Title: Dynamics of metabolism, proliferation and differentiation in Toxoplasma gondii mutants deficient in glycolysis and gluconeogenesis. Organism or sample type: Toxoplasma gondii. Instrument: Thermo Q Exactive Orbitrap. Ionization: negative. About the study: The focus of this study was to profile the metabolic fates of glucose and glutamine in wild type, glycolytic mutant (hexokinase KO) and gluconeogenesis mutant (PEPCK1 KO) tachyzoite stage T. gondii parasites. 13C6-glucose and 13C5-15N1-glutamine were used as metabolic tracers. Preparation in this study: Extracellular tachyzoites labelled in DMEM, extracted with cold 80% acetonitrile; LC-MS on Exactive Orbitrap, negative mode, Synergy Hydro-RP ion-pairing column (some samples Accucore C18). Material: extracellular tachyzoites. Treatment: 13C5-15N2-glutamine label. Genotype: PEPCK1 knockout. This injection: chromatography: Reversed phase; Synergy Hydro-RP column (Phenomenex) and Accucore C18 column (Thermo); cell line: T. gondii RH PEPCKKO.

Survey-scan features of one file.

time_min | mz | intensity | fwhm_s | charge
17.46 | 166.923 | 9.1e5 | 27 | -
17.46 | 169.086 | 7.3e5 | 496 | -
17.46 | 322.887 | 5.4e5 | 15 | -
17.46 | 145.086 | 4.4e5 | 80 | -
17.46 | 182.896 | 5.6e5 | 54 | -
17.46 | 434.872 | 3.9e5 | 15 | -
17.49 | 123.901 | 3.9e5 | 5 | -
17.51 | 136.871 | 1.3e6 | 17 | -
17.51 | 178.864 | 6.9e5 | 17 | -
17.51 | 178.948 | 4.1e5 | 23 | -
17.53 | 310.858 | 8.4e5 | 28 | -
17.54 | 372.902 | 9.9e5 | 19 | -
17.54 | 180.861 | 8.8e5 | 16 | -
17.54 | 174.955 | 1.7e7 | 28 | 1
17.55 | 180.973 | 3.9e6 | 39 | 1
17.55 | 304.915 | 2.8e6 | 18 | 1
17.55 | 320.887 | 2.6e6 | 23 | 1
17.55 | 242.943 | 2.5e6 | 30 | -
17.55 | 152.978 | 1.5e6 | 34 | -
17.55 | 230.956 | 1.2e6 | 37 | -
17.55 | 146.960 | 1.2e6 | 23 | -
17.55 | 134.874 | 1.0e6 | 17 | -
17.55 | 388.874 | 1.0e6 | 23 | -
17.55 | 310.931 | 7.4e5 | 31 | -
17.55 | 450.845 | 5.0e5 | 15 | -
17.55 | 440.889 | 4.3e5 | 20 | -
17.55 | 378.845 | 4.2e5 | 29 | -
17.56 | 103.039 | 6.8e5 | 94 | -
17.62 | 456.862 | 4.1e5 | 25 | -
17.64 | 136.909 | 7.0e5 | 55 | -
17.66 | 146.938 | 2.6e6 | 62 | -
17.66 | 173.081 | 1.5e6 | 74 | -
17.66 | 336.859 | 4.7e5 | 56 | 1
17.66 | 232.915 | 4.6e5 | 35 | -
17.70 | 190.928 | 4.5e6 | 62 | -
17.70 | 143.070 | 4.6e5 | 104 | -
17.74 | 128.877 | 7.1e5 | 24 | -
17.76 | 180.899 | 1.6e6 | 60 | -
17.83 | 123.945 | 4.2e5 | 67 | -
17.93 | 178.977 | 1.3e6 | 40 | -
